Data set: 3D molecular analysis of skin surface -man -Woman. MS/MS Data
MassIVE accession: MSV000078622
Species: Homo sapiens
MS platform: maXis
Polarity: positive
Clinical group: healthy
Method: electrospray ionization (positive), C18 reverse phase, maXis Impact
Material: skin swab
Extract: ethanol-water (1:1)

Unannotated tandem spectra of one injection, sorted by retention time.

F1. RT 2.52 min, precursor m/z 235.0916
strong (>25%): 233.075 218.997 207.064 | medium (5-25%): 233.138 183.104 163.110 154.963 129.022 128.005

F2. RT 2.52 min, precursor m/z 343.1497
strong (>25%): 341.186 340.897 307.148 267.268 233.087 164.079 163.075 105.034 | medium (5-25%): 341.217 153.838

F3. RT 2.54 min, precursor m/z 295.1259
strong (>25%): 295.129 281.046 257.260 239.179 158.963 149.020 133.101 120.081 103.052 | medium (5-25%): 232.871

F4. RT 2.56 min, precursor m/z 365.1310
strong (>25%): 365.135 | medium (5-25%): 346.202 299.095 291.906 291.815 288.120 277.984 165.076 144.081 106.904

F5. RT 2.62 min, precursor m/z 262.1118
strong (>25%): 254.119 245.182 224.057 219.162 216.111 205.073 188.074 149.035 142.121 141.865

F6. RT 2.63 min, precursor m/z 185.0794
strong (>25%): 185.081 183.109 168.076 167.104 159.968 151.075 141.093 139.042 131.930 97.970

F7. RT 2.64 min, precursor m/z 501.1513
strong (>25%): 499.566 467.718 457.759 357.431 345.114 343.117 267.037 261.112 221.090 149.015

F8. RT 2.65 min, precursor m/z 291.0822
strong (>25%): 291.083 262.036 207.066 171.005 139.040 137.061 124.049 123.046 107.046 77.060

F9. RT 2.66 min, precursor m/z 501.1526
strong (>25%): 501.156 495.256 487.192 392.096 386.892 289.094 274.096 | medium (5-25%): 446.493 299.226 281.096

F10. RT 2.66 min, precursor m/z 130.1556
strong (>25%): 128.072 128.016 114.860 113.960

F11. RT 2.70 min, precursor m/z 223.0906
strong (>25%): 223.092 162.080 | medium (5-25%): 221.081 217.929 207.979 207.144 192.077 149.098 123.083 | weak (<5%): 121.106

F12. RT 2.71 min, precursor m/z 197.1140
strong (>25%): 195.102 187.081 139.963 138.064 135.113 121.064 | medium (5-25%): 195.165 167.947 120.988

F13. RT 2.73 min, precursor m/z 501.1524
strong (>25%): 501.152 479.112 431.006 382.154 359.251 323.175 277.109 | medium (5-25%): 440.036 246.080 208.956

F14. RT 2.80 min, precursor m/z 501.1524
strong (>25%): 501.158 498.198 498.140 487.654 349.045 313.192 304.906 277.123 219.059 141.823

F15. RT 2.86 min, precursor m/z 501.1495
strong (>25%): 501.156 | medium (5-25%): 499.567 499.271 495.514 483.238 483.208 459.213 425.048 366.139 348.094

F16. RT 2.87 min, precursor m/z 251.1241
strong (>25%): 251.123 | medium (5-25%): 234.990 233.153 233.056 232.131 229.992 159.083 144.076 123.015 115.960

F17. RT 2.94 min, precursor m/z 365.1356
strong (>25%): 365.137 | medium (5-25%): 363.153 322.088 304.027 251.123 184.055 181.086 140.978 137.063 111.047

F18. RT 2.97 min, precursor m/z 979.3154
strong (>25%): 959.299 843.738 730.230 631.118 599.157 531.201 503.167 501.154 196.067 185.099

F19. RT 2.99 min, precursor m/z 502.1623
strong (>25%): 502.163 460.036 415.114 396.039 388.200 331.195 327.133 286.124 281.146 265.138

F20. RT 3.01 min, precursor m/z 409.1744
strong (>25%): 371.103 361.155 359.240 307.127 249.071 239.090 225.112 193.088 175.036 160.089

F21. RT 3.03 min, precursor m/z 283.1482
strong (>25%): 283.152 281.135 265.135 223.091 207.139 205.047 189.093 164.969 118.067 101.899

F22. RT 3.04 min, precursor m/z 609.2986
strong (>25%): 523.248 463.660 461.066 443.035 409.192 366.165 339.268 280.016 277.116 216.158

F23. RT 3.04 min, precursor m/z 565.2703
strong (>25%): 563.189 535.150 524.261 367.096 309.119 307.127 267.123 251.122 251.057 202.162

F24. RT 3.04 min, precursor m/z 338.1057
strong (>25%): 336.235 319.135 310.226 303.119 269.133 227.085 206.032 154.916 150.089 107.087

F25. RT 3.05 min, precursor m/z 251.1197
strong (>25%): 249.108 232.061 230.112 221.046 219.097 199.907 195.101 190.061 188.978 171.005

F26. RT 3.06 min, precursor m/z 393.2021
strong (>25%): 393.207 | medium (5-25%): 382.220 370.176 368.153 347.184 320.083 261.128 219.100 131.033 107.039

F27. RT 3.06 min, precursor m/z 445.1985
strong (>25%): 412.192 391.187 358.042 265.145 235.130 169.105 168.076 139.037 | medium (5-25%): 404.181 266.085

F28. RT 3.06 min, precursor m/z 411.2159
strong (>25%): 409.186 391.159 371.141 358.124 339.110 278.162 211.137 174.090 136.073 131.074

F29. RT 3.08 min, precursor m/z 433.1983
strong (>25%): 433.204 412.685 | medium (5-25%): 415.250 369.203 326.187 323.210 305.070 300.080 223.071 146.827

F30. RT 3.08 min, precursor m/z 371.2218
strong (>25%): 338.158 326.219 295.187 230.115 221.135 213.073 190.132 186.054 147.059 98.882

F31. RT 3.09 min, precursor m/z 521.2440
strong (>25%): 518.317 512.276 507.503 498.495 472.802 337.099 299.150 263.139 255.037 109.136

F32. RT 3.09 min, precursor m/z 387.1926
strong (>25%): 371.230 208.136 207.135 141.061 | medium (5-25%): 284.174 237.072 211.087 171.119 141.091 102.054

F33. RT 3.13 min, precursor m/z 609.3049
strong (>25%): 609.305 606.208 511.160 481.712 463.248 365.142 323.142 267.159 | medium (5-25%): 267.187 265.135

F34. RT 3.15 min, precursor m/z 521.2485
strong (>25%): 521.255 | medium (5-25%): 519.596 519.165 507.508 503.310 500.154 346.110 309.189 236.025 133.080

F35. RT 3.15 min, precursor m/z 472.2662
strong (>25%): 470.728 470.231 463.256 456.244 455.251 345.159 267.141 243.114 185.029 163.026

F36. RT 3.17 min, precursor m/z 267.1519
strong (>25%): 265.139 250.112 249.111 241.295 200.814 191.096 190.017 116.060 115.055 97.871

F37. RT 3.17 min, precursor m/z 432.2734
strong (>25%): 432.279 416.258 415.254 | medium (5-25%): 416.007 384.215 322.202 309.199 267.145 249.043 221.155

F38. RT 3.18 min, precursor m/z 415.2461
strong (>25%): 390.655 390.164 252.124 208.102 183.098 177.115 157.094 133.086 128.070 120.074

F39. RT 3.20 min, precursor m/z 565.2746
strong (>25%): 565.280 | medium (5-25%): 563.177 522.562 477.480 442.951 377.178 301.319 180.982 177.049 167.074

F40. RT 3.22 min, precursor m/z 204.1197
strong (>25%): 204.119 202.108 189.142 159.124 158.117 | medium (5-25%): 188.134 158.038 143.995 132.098 118.063

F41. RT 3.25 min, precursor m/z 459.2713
strong (>25%): 457.237 434.193 415.234 381.162 328.202 229.168 177.112 133.087 113.103 99.044

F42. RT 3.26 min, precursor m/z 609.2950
strong (>25%): 607.748 607.233 606.222 604.298 598.811 509.092 323.154 308.143 267.155 177.115

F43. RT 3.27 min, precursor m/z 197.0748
strong (>25%): 197.076 195.098 181.125 178.128 151.110 125.007 114.893 | medium (5-25%): 195.135 155.037 142.067

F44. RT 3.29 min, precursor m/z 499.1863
strong (>25%): 499.190 267.160 207.064 185.026 181.045 160.992 | medium (5-25%): 459.221 207.107 206.108 151.036

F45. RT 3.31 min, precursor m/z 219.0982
strong (>25%): 219.100 217.110 203.110 191.110 190.096 189.088 176.144 173.054 141.074 113.873

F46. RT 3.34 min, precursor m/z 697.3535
strong (>25%): 697.357 | medium (5-25%): 693.706 551.162 546.114 448.064 447.134 427.259 416.162 271.083 137.064

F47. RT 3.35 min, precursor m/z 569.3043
strong (>25%): 569.310 567.796 567.293 | medium (5-25%): 566.283 545.583 515.268 385.109 328.160 249.112 131.074

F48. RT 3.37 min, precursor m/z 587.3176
strong (>25%): 587.326 | medium (5-25%): 585.286 347.181 327.213 307.159 239.156 181.057 175.092 166.054 133.086

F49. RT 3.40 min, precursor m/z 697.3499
strong (>25%): 697.358 | medium (5-25%): 675.365 662.424 579.953 450.709 403.134 371.222 369.242 361.129 241.135

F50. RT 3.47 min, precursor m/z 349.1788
strong (>25%): 349.181 339.189 338.191 252.122 230.112 133.084 | medium (5-25%): 305.152 274.139 208.099 166.092

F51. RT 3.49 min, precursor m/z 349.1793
strong (>25%): 349.183 347.179 338.694 338.211 310.088 252.127 119.014 88.884 | medium (5-25%): 305.161 223.095

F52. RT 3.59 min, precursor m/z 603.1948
strong (>25%): 590.280 547.807 497.176 383.232 335.218 331.167 309.170 265.138 173.057 133.064

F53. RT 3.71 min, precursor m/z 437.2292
strong (>25%): 435.254 435.225 434.770 425.499 420.878 415.214 394.224 393.199 358.211 340.279

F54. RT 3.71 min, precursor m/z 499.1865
strong (>25%): 478.722 478.214 459.123 375.217 352.131 293.872 185.089 170.056 151.036 145.021

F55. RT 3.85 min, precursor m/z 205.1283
strong (>25%): 205.132 179.822 177.083 161.095 159.113 148.057 | medium (5-25%): 190.162 162.006 155.854

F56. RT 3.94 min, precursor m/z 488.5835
strong (>25%): 488.590 486.918 | medium (5-25%): 486.586 482.264 481.943 481.261 481.197 474.934 416.892 263.158

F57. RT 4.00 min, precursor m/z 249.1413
strong (>25%): 247.132 246.899 234.036 227.106 206.126 205.113 189.170 176.078 172.118 110.887

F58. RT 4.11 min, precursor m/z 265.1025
strong (>25%): 207.139 205.085 190.081 190.059 173.075 173.057 146.100 137.096 115.056 91.059

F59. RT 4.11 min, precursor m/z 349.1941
strong (>25%): 347.185 331.178 257.133 237.143 237.100 205.124 198.082 194.085 153.969 137.033

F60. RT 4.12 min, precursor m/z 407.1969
strong (>25%): 403.186 391.258 373.188 256.097 233.075 225.152 179.107 164.070 160.145 146.107

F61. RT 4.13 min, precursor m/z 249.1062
strong (>25%): 247.065 226.102 211.082 208.102 207.104 194.091 193.118 177.062 129.074 100.083

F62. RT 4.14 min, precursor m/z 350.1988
strong (>25%): 350.203 348.090 308.751 251.130 222.742 221.813 181.017 149.105 146.815 139.070

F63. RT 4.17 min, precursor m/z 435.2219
strong (>25%): 435.226 433.254 433.225 417.274 258.145 230.112 209.080 157.111 151.115 100.017

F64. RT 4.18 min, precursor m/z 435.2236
strong (>25%): 433.233 417.261 361.186 312.217 290.131 199.148 149.130 137.092 133.821 109.086

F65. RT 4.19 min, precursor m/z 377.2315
strong (>25%): 375.215 367.187 357.970 342.060 314.341 267.060 246.112 245.148 221.079 112.989

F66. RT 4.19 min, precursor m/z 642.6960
strong (>25%): 642.692 640.343 639.855 638.365 629.046 607.552 607.332 537.164 471.774 455.183

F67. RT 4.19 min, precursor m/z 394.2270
strong (>25%): 392.191 386.215 382.676 364.671 350.926 349.213 326.148 293.139 126.105 90.033

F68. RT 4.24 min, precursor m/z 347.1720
strong (>25%): 345.203 317.160 274.185 223.092 211.169 203.128 147.126 143.101 136.947 135.081

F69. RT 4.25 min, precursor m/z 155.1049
strong (>25%): 155.107 153.138 142.081 135.085 129.068 121.097 109.101 | medium (5-25%): 101.055

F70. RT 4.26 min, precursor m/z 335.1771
strong (>25%): 333.211 333.171 289.140 258.888 248.070 236.142 213.149 181.130 165.084 135.125

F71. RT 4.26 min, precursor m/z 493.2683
strong (>25%): 493.274 491.256 491.208 490.276 475.247 459.266 349.168 325.250 324.149 207.073

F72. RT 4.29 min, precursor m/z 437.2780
strong (>25%): 437.281 435.316 435.271 434.974 419.200 404.250 344.187 232.134 | medium (5-25%): 343.143 301.105

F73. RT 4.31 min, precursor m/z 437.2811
strong (>25%): 437.286 435.260 435.204 417.258 334.671 292.134 246.174 222.098 180.070 143.072

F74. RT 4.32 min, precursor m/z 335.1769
strong (>25%): 333.667 333.199 333.162 285.118 283.105 277.177 249.149 225.958 187.073 167.084

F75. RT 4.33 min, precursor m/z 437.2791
strong (>25%): 437.285 435.257 435.231 | medium (5-25%): 434.239 369.119 332.882 326.950 310.106 275.138 162.072

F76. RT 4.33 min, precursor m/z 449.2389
strong (>25%): 447.230 431.709 431.230 413.228 405.262 390.687 337.177 297.078 189.055 155.104

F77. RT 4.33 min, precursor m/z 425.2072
strong (>25%): 423.240 423.189 399.052 381.061 380.168 323.153 312.684 275.131 263.113 245.154

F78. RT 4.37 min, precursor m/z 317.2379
strong (>25%): 198.184 | medium (5-25%): 295.139 279.047 217.104 213.811 199.186 187.021 149.058 116.982 109.140

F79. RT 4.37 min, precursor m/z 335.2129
strong (>25%): 333.199 333.169 318.092 292.087 277.178 273.111 223.125 220.182 170.072 151.093

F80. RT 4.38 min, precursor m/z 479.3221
strong (>25%): 477.313 477.280 473.855 408.321 368.217 252.170 251.160 143.892 139.115 91.053

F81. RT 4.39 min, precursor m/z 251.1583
strong (>25%): 251.162 | medium (5-25%): 249.144 | weak (<5%): 249.102 234.194 231.107 230.033 191.033 167.066 153.012 121.099

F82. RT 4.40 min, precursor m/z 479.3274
strong (>25%): 459.238 356.108 330.139 285.108 262.120 252.163 251.162 199.063 179.113 176.078

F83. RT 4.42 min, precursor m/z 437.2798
strong (>25%): 435.272 435.235 435.199 435.154 344.202 260.109 249.052 245.297 239.130 197.192

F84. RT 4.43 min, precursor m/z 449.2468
strong (>25%): 449.252 447.234 436.174 338.103 335.182 262.116 261.118 205.087 149.011 121.038

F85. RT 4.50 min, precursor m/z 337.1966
strong (>25%): 337.200 335.218 275.749 | medium (5-25%): 330.077 317.170 279.853 249.165 246.930 233.005 160.984

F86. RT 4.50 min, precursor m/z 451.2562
strong (>25%): 449.254 421.117 335.190 322.942 263.174 251.123 215.100 209.113 145.101 123.039

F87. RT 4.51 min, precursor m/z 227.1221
strong (>25%): 227.125 | medium (5-25%): 218.152 185.007 184.107 143.997 137.049 125.090 122.977 99.086 99.011

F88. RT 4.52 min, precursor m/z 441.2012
strong (>25%): 413.170 314.051 261.154 261.113 239.099 221.152 171.062 149.057 121.095 109.065

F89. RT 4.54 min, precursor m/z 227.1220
strong (>25%): 227.125 | medium (5-25%): 225.103 225.074 199.080 189.099 147.119 95.082 | weak (<5%): 177.104

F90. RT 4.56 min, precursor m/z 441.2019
strong (>25%): 439.237 439.183 425.195 417.128 395.085 347.214 341.096 294.172 241.113 155.089

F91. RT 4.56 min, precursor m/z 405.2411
strong (>25%): 389.247 387.237 277.122 245.138 239.068 231.122 228.136 217.144 125.097 97.098

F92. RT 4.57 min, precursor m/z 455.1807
strong (>25%): 453.203 452.266 434.388 369.104 337.181 323.046 260.055 227.775 213.111 152.048

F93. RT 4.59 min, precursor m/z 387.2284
strong (>25%): 371.212 367.244 327.695 304.163 296.101 266.020 259.202 258.104 250.124 191.063

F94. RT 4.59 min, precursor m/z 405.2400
strong (>25%): 388.239 387.234 245.137 | medium (5-25%): 369.233 313.197 247.143 246.146 189.110 187.070 125.093

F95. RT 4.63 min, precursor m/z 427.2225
strong (>25%): 427.228 | medium (5-25%): 425.258 425.215 407.337 326.299 248.945 233.166 221.126 186.222 163.082

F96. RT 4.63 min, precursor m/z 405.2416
strong (>25%): 388.241 387.240 370.225 369.228 245.140 217.148 | medium (5-25%): 370.355 359.221 203.099 108.095

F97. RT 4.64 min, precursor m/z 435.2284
strong (>25%): 433.251 381.220 375.213 363.227 310.871 267.063 244.195 223.143 219.094 193.041

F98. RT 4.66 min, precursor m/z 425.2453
strong (>25%): 425.252 423.236 409.235 371.659 362.208 321.188 308.091 233.154 223.140 223.090

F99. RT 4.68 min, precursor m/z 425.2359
strong (>25%): 423.241 423.211 422.200 421.448 393.255 299.150 249.156 235.130 128.081 123.045

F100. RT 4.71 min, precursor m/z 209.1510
strong (>25%): 209.152 207.100 185.059 179.041 173.125 152.909 149.060 127.110 107.083 91.052

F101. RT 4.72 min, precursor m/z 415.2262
strong (>25%): 415.231 | medium (5-25%): 413.257 413.228 355.144 272.132 231.119 173.059 155.082 148.051 126.098

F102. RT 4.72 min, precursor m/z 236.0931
strong (>25%): 234.079 228.064 219.165 210.255 209.036 163.074 160.051 117.092 106.068 101.059

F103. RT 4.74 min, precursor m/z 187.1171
strong (>25%): 187.119 | medium (5-25%): 185.072 176.083 174.061 171.098 167.141 163.115 152.154 145.941 145.108

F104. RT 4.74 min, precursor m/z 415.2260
strong (>25%): 415.232 | medium (5-25%): 413.234 381.243 377.135 349.912 274.112 239.127 227.133 181.052 171.109

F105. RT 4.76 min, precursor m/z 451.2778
strong (>25%): 449.249 431.243 429.235 415.230 413.105 386.261 383.251 249.039 227.124 205.078

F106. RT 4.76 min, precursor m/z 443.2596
strong (>25%): 379.237 376.679 315.117 267.170 253.117 251.126 237.090 233.084 222.089 107.089

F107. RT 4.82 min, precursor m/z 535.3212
strong (>25%): 535.313 533.304 399.143 333.209 297.940 218.088 181.121 | medium (5-25%): 309.171 293.122 264.099

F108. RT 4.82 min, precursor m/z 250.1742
strong (>25%): 234.999 209.106 185.056 136.087 115.053 111.011

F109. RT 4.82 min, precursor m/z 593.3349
strong (>25%): 591.353 591.315 590.938 582.275 569.285 432.462 417.352 366.151 365.140 245.138

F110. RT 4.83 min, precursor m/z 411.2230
strong (>25%): 388.267 341.261 338.172 309.213 283.095 272.329 263.207 263.126 241.958 200.944

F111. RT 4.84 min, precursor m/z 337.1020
strong (>25%): 337.107 | medium (5-25%): 335.258 335.225 335.183 203.156 185.126 180.121 169.082 156.083 115.010

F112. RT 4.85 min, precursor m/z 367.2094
strong (>25%): 365.135 | medium (5-25%): 367.204 365.219 365.191 351.194 294.955 245.141 205.121 167.089 96.035

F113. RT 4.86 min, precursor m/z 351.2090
strong (>25%): 351.213 | medium (5-25%): 349.194 349.161 333.140 327.194 313.251 264.160 173.190 130.078 110.885

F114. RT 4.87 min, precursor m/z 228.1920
strong (>25%): 228.195 212.170 211.175 207.078 194.165 193.966 193.159 188.093 117.968 109.061

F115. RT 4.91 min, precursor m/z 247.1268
strong (>25%): 247.129 | medium (5-25%): 245.172 245.141 245.098 225.112 197.155 183.788 177.059 143.902 135.055

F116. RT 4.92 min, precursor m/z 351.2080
strong (>25%): 351.211 349.229 349.190 | medium (5-25%): 349.163 325.138 297.208 243.176 217.089 158.013 112.991

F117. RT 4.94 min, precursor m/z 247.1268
strong (>25%): 247.129 211.750 | medium (5-25%): 245.179 218.814 217.092 203.048 163.074 161.796 137.063 135.055

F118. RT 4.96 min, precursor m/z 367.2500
strong (>25%): 365.138 | medium (5-25%): 345.280 276.983 270.107 246.049 235.127 228.013 225.077 193.160 183.122
